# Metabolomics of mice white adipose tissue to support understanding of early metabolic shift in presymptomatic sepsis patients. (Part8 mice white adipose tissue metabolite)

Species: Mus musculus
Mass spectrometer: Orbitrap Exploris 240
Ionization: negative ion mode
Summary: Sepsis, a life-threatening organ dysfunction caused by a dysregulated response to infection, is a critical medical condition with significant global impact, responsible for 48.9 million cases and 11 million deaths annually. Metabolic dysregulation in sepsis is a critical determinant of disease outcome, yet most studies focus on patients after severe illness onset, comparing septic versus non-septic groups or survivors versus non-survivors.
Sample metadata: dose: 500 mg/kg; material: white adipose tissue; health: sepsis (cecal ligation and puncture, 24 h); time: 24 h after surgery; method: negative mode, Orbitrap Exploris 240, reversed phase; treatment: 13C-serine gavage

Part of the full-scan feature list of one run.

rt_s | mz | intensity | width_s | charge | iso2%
69 | 165.844 | 2.2e5 | 5 | - | -
69 | 179.842 | 1.3e5 | 4 | - | -
69 | 203.844 | 9.4e4 | 4 | - | -
69 | 123.878 | 6.0e4 | 4 | - | -
70 | 127.870 | 3.3e5 | 5 | - | -
70 | 237.847 | 3.1e5 | 3 | - | -
70 | 147.030 | 2.7e5 | 6 | - | -
70 | 259.816 | 1.4e5 | 5 | - | -
70 | 218.078 | 1.2e5 | 3 | - | -
70 | 177.845 | 1.1e5 | 5 | - | -
70 | 138.860 | 1.1e5 | 7 | - | -
70 | 108.012 | 7.7e4 | 3 | - | -
70 | 310.941 | 6.1e4 | 3 | - | -
71 | 217.866 | 2.1e5 | 4 | - | -
71 | 166.018 | 1.2e5 | 3 | - | -
71 | 161.057 | 8.0e4 | 4 | - | -
71 | 241.094 | 5.8e4 | 2 | - | -
71 | 175.942 | 3.3e5 | 6 | - | -
71 | 186.934 | 2.4e5 | 6 | - | -
71 | 285.990 | 1.9e5 | 3 | - | -
71 | 142.944 | 1.5e5 | 6 | - | -
71 | 111.009 | 1.4e5 | 6 | - | -
71 | 221.903 | 1.2e5 | 4 | - | -
71 | 205.035 | 1.1e5 | 5 | - | -
71 | 213.049 | 1.1e5 | 3 | - | -
71 | 201.052 | 8.9e4 | 3 | - | -
71 | 172.830 | 8.3e4 | 3 | - | -
71 | 158.931 | 6.4e4 | 5 | - | -
71 | 109.041 | 6.4e4 | 3 | - | -
71 | 85.947 | 6.1e4 | 6 | - | -
71 | 274.141 | 5.5e4 | 6 | - | -
71 | 203.937 | 5.2e4 | 5 | - | -
72 | 74.025 | 3.3e5 | 3 | - | -
72 | 233.930 | 3.0e5 | 6 | - | -
72 | 248.922 | 2.7e5 | 3 | - | -
72 | 189.940 | 2.6e5 | 5 | - | -
72 | 141.868 | 2.2e5 | 3 | - | -
72 | 129.936 | 1.9e5 | 6 | - | -
72 | 270.935 | 1.8e5 | 3 | - | -
72 | 143.865 | 1.2e5 | 4 | - | -
72 | 272.932 | 1.0e5 | 2 | - | -
72 | 243.028 | 9.5e4 | 4 | - | -
72 | 331.996 | 9.4e4 | 3 | - | -
72 | 243.924 | 8.7e4 | 3 | - | -
72 | 163.025 | 8.2e4 | 3 | - | -
72 | 177.041 | 8.1e4 | 3 | - | -
72 | 207.947 | 7.6e4 | 3 | - | -
72 | 268.964 | 7.3e4 | 4 | - | -
73 | 175.072 | 3.3e5 | 3 | - | -
73 | 124.991 | 3.0e5 | 3 | - | -
73 | 141.936 | 2.5e5 | 5 | - | -
73 | 258.979 | 1.6e5 | 3 | - | -
73 | 299.919 | 1.0e5 | 4 | - | -
73 | 217.976 | 5.6e4 | 3 | - | -
73 | 131.083 | 3.0e5 | 3 | - | -
73 | 189.052 | 2.3e5 | 3 | - | -
73 | 402.165 | 2.2e5 | 3 | - | -
73 | 292.073 | 1.4e5 | 3 | - | -
73 | 202.084 | 1.3e5 | 3 | - | -
73 | 354.074 | 1.2e5 | 3 | - | -
73 | 171.041 | 1.1e5 | 3 | - | -
73 | 381.110 | 8.5e4 | 3 | - | -
73 | 559.205 | 8.4e4 | 3 | - | -
73 | 133.014 | 7.1e4 | 5 | - | -
73 | 294.069 | 5.5e4 | 4 | - | -
73 | 176.942 | 5.3e4 | 4 | - | -
74 | 102.056 | 2.9e5 | 3 | - | -
74 | 286.974 | 2.7e5 | 3 | - | -
74 | 246.073 | 1.8e5 | 3 | - | -
74 | 383.100 | 1.6e5 | 3 | - | -
74 | 152.996 | 1.6e5 | 3 | - | -
74 | 353.090 | 1.3e5 | 2 | - | -
74 | 347.018 | 1.1e5 | 3 | - | -
74 | 113.024 | 1.0e5 | 3 | - | -
74 | 315.081 | 6.0e4 | 3 | - | -
74 | 150.071 | 5.4e4 | 3 | - | -
74 | 131.035 | 5.0e4 | 5 | - | -
75 | 228.799 | 3.2e5 | 3 | - | -
75 | 367.105 | 2.8e5 | 4 | 1 | -
75 | 205.083 | 2.7e5 | 6 | - | -
75 | 323.079 | 2.1e5 | 3 | - | -
75 | 306.969 | 1.8e5 | 2 | - | -
75 | 245.971 | 1.7e5 | 4 | - | -
75 | 94.981 | 1.2e5 | 3 | - | -
75 | 253.050 | 1.0e5 | 3 | - | -
75 | 259.105 | 7.2e4 | 5 | - | -
75 | 346.011 | 5.4e4 | 3 | - | -
75 | 271.919 | 5.0e4 | 3 | - | -
75 | 232.094 | 3.4e5 | 4 | 1 | -
75 | 102.949 | 2.7e5 | 9 | - | -
75 | 366.990 | 1.5e5 | 3 | - | -
75 | 247.810 | 1.5e5 | 3 | - | -
75 | 217.048 | 1.1e5 | 3 | - | -
75 | 249.808 | 6.2e4 | 3 | - | -
75 | 427.127 | 6.0e4 | 3 | - | -
75 | 272.908 | 5.5e4 | 3 | - | -
75 | 270.911 | 5.1e4 | 3 | - | -
76 | 246.874 | 2.9e5 | 2 | - | -
76 | 157.845 | 2.3e5 | 2 | - | -
76 | 158.847 | 2.2e5 | 3 | - | -
